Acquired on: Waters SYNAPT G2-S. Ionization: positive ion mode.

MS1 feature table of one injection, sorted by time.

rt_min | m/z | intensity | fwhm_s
4.84 | 167.917 | 1.6e3 | 125
4.84 | 125.987 | 1.1e3 | 158
4.84 | 181.933 | 8.4e2 | 84
4.84 | 309.085 | 6.2e2 | 23
4.84 | 213.923 | 4.7e2 | 48
4.84 | 179.917 | 4.3e2 | 77
4.84 | 179.107 | 3.0e2 | 44
4.90 | 203.107 | 2.4e3 | 15
4.90 | 385.146 | 1.6e3 | 20
4.90 | 171.150 | 9.1e2 | 20
4.90 | 193.132 | 8.0e2 | 20
4.90 | 303.121 | 5.9e2 | 28
4.90 | 184.886 | 5.2e2 | 109
4.90 | 150.915 | 4.1e2 | 64
4.98 | 125.097 | 2.5e3 | 25
4.98 | 370.222 | 2.2e3 | 20
4.98 | 151.075 | 1.1e3 | 16
4.98 | 209.939 | 1.1e3 | 81
4.98 | 223.907 | 3.7e2 | 64
4.98 | 232.985 | 3.5e2 | 28
5.03 | 285.074 | 2.0e3 | 21
5.03 | 191.106 | 1.9e3 | 20
5.03 | 177.055 | 1.4e3 | 16
5.03 | 149.097 | 1.4e3 | 23
5.03 | 131.086 | 1.2e3 | 16
5.03 | 173.097 | 1.0e3 | 21
5.03 | 401.179 | 9.9e2 | 28
5.03 | 158.962 | 9.9e2 | 89
5.03 | 159.957 | 9.6e2 | 81
5.03 | 394.036 | 9.5e2 | 12
5.03 | 163.112 | 7.0e2 | 16
5.03 | 269.911 | 6.0e2 | 73
5.03 | 317.141 | 4.8e2 | 21
5.03 | 223.065 | 4.6e2 | 33
5.03 | 155.086 | 4.3e2 | 40
5.03 | 173.982 | 3.6e2 | 31
5.03 | 194.928 | 2.8e2 | 16
5.11 | 181.087 | 2.0e3 | 21
5.11 | 235.169 | 1.8e3 | 20
5.11 | 218.928 | 1.3e3 | 68
5.11 | 141.959 | 8.2e2 | 68
5.11 | 144.992 | 7.8e2 | 129
5.11 | 316.212 | 5.7e2 | 49
5.11 | 287.918 | 4.9e2 | 81
5.11 | 236.169 | 4.7e2 | 56
5.11 | 129.070 | 4.6e2 | 28
5.11 | 149.907 | 4.3e2 | 64
5.11 | 410.188 | 4.1e2 | 21
5.11 | 279.865 | 3.3e2 | 60
5.11 | 197.910 | 2.9e2 | 31
5.17 | 429.171 | 2.6e3 | 21
5.17 | 245.895 | 2.1e3 | 84
5.17 | 208.944 | 1.6e3 | 93
5.17 | 250.900 | 1.6e3 | 84
5.17 | 236.939 | 1.2e3 | 73
5.17 | 385.143 | 8.6e2 | 33
5.17 | 421.109 | 8.2e2 | 31
5.17 | 286.921 | 6.7e2 | 77
5.17 | 237.935 | 5.5e2 | 77
5.17 | 156.890 | 3.7e2 | 77
5.17 | 179.065 | 3.6e2 | 21
5.17 | 431.127 | 3.6e2 | 36
5.17 | 201.887 | 3.0e2 | 36
5.25 | 407.131 | 2.8e3 | 28
5.25 | 133.065 | 2.2e3 | 23
5.25 | 191.941 | 1.6e3 | 93
5.25 | 151.923 | 1.5e3 | 128
5.25 | 112.956 | 1.4e3 | 181
5.25 | 214.917 | 6.2e2 | 23
5.25 | 107.049 | 5.7e2 | 36
5.25 | 131.951 | 5.7e2 | 88
5.25 | 191.070 | 4.3e2 | 48
5.25 | 307.861 | 4.1e2 | 56
5.25 | 124.956 | 3.6e2 | 64
5.25 | 515.120 | 3.1e2 | 36
5.25 | 193.933 | 2.6e2 | 23
5.31 | 475.120 | 2.1e3 | 28
5.31 | 233.080 | 1.3e3 | 12
5.31 | 290.858 | 5.2e2 | 81
5.31 | 179.070 | 5.0e2 | 44
5.31 | 207.111 | 4.1e2 | 48
5.31 | 196.912 | 4.1e2 | 68
5.36 | 254.024 | 2.7e3 | 12
5.36 | 239.060 | 2.1e3 | 36
5.36 | 123.081 | 1.9e3 | 33
5.36 | 245.077 | 1.3e3 | 23
5.36 | 210.034 | 7.7e2 | 48
5.44 | 113.987 | 1.2e3 | 32
5.44 | 192.949 | 1.0e3 | 89
5.44 | 227.884 | 4.6e2 | 61
5.44 | 331.209 | 4.1e2 | 20
5.44 | 245.155 | 3.8e2 | 16
5.44 | 199.180 | 3.2e2 | 23
5.44 | 261.131 | 2.7e2 | 33
5.50 | 409.147 | 2.6e3 | 33
5.50 | 401.178 | 2.0e3 | 16
5.50 | 309.937 | 8.2e2 | 109
5.50 | 168.102 | 5.2e2 | 36
5.50 | 445.105 | 3.4e2 | 28
5.58 | 305.186 | 2.3e3 | 48
5.58 | 195.138 | 1.2e3 | 119
5.58 | 270.907 | 5.0e2 | 48
5.58 | 259.134 | 5.0e2 | 33
5.64 | 373.145 | 1.9e3 | 28
5.64 | 181.073 | 4.1e2 | 61
5.72 | 130.050 | 1.5e3 | 20
5.72 | 345.187 | 1.4e3 | 28
5.72 | 451.191 | 6.7e2 | 36
5.78 | 473.199 | 2.7e3 | 20
5.78 | 342.134 | 1.7e3 | 32
5.78 | 415.157 | 7.1e2 | 45
5.83 | 231.101 | 2.4e3 | 17
5.83 | 425.142 | 1.7e3 | 48
5.83 | 221.117 | 1.7e3 | 20
5.83 | 149.060 | 1.5e3 | 29
5.83 | 296.151 | 8.4e2 | 33
5.92 | 235.170 | 2.5e3 | 73
5.92 | 157.101 | 2.5e3 | 17
5.92 | 141.070 | 2.0e3 | 58
5.92 | 155.086 | 1.9e3 | 58
5.92 | 211.148 | 1.9e3 | 46
5.92 | 183.117 | 1.7e3 | 13
5.92 | 451.156 | 1.5e3 | 86
5.92 | 169.102 | 1.4e3 | 71
5.92 | 279.122 | 1.4e3 | 37
5.92 | 137.060 | 1.1e3 | 65
5.92 | 189.164 | 1.1e3 | 24
5.92 | 153.069 | 7.2e2 | 25
5.97 | 245.117 | 2.4e3 | 20
5.97 | 435.161 | 1.9e3 | 41
5.97 | 217.122 | 1.9e3 | 20
5.97 | 309.132 | 1.4e3 | 20
5.97 | 205.122 | 1.4e3 | 58
5.97 | 214.987 | 8.4e2 | 37
5.97 | 205.086 | 7.3e2 | 40
5.97 | 177.055 | 7.2e2 | 22
6.06 | 427.156 | 2.6e3 | 25
6.06 | 203.143 | 2.1e3 | 58
6.06 | 433.146 | 1.7e3 | 22
6.06 | 495.219 | 1.2e3 | 34
6.06 | 235.097 | 1.0e3 | 32
6.12 | 163.076 | 2.6e3 | 25
6.12 | 377.195 | 2.4e3 | 25
6.12 | 413.215 | 1.9e3 | 13
6.12 | 117.070 | 1.7e3 | 53
6.12 | 223.132 | 1.7e3 | 37
6.12 | 309.167 | 1.6e3 | 74
6.12 | 241.195 | 1.2e3 | 32
6.12 | 219.174 | 8.0e2 | 29
6.20 | 233.154 | 2.7e3 | 16
6.20 | 233.116 | 2.7e3 | 49
6.20 | 219.139 | 2.4e3 | 29
6.20 | 301.075 | 8.7e2 | 65
6.20 | 236.168 | 8.4e2 | 44
6.26 | 429.171 | 2.8e3 | 29
6.26 | 221.154 | 2.5e3 | 58
6.26 | 393.224 | 2.5e3 | 37
6.26 | 205.160 | 1.9e3 | 36
6.26 | 239.164 | 1.8e3 | 49
6.26 | 179.107 | 1.5e3 | 29
6.26 | 397.257 | 1.1e3 | 41
6.32 | 273.221 | 2.7e3 | 29
6.32 | 172.976 | 2.6e3 | 83
6.32 | 203.071 | 2.6e3 | 20
6.32 | 128.062 | 2.4e3 | 54
6.32 | 232.997 | 2.2e3 | 83
6.32 | 171.117 | 2.1e3 | 17
6.32 | 213.164 | 2.0e3 | 25
6.32 | 129.069 | 1.8e3 | 53
6.32 | 118.066 | 1.8e3 | 51
6.32 | 189.128 | 1.5e3 | 58
6.32 | 185.133 | 1.4e3 | 29
6.32 | 175.148 | 1.1e3 | 79
6.32 | 259.132 | 1.0e3 | 46
6.32 | 194.118 | 9.7e2 | 61
6.40 | 151.112 | 2.8e3 | 41
6.40 | 322.201 | 2.7e3 | 17
6.40 | 503.222 | 2.3e3 | 25
6.40 | 267.123 | 2.2e3 | 41
6.40 | 263.127 | 2.1e3 | 66
6.40 | 319.152 | 1.8e3 | 74
6.40 | 249.185 | 1.5e3 | 42
6.40 | 130.050 | 1.4e3 | 53
6.40 | 381.190 | 1.2e3 | 32
6.40 | 323.147 | 1.1e3 | 20
6.46 | 441.173 | 2.8e3 | 12
6.46 | 479.189 | 2.7e3 | 32
6.46 | 305.174 | 2.5e3 | 20
6.46 | 487.250 | 2.4e3 | 25
6.46 | 344.187 | 1.7e3 | 25
6.46 | 395.240 | 1.6e3 | 71
6.46 | 231.175 | 1.5e3 | 49
6.46 | 217.159 | 1.4e3 | 81
6.46 | 229.158 | 9.0e2 | 86
6.46 | 215.143 | 8.2e2 | 46
6.46 | 497.235 | 7.0e2 | 57
6.54 | 354.227 | 2.5e3 | 29
6.54 | 143.087 | 2.3e3 | 41
6.54 | 425.178 | 2.2e3 | 25
6.54 | 201.164 | 2.2e3 | 37
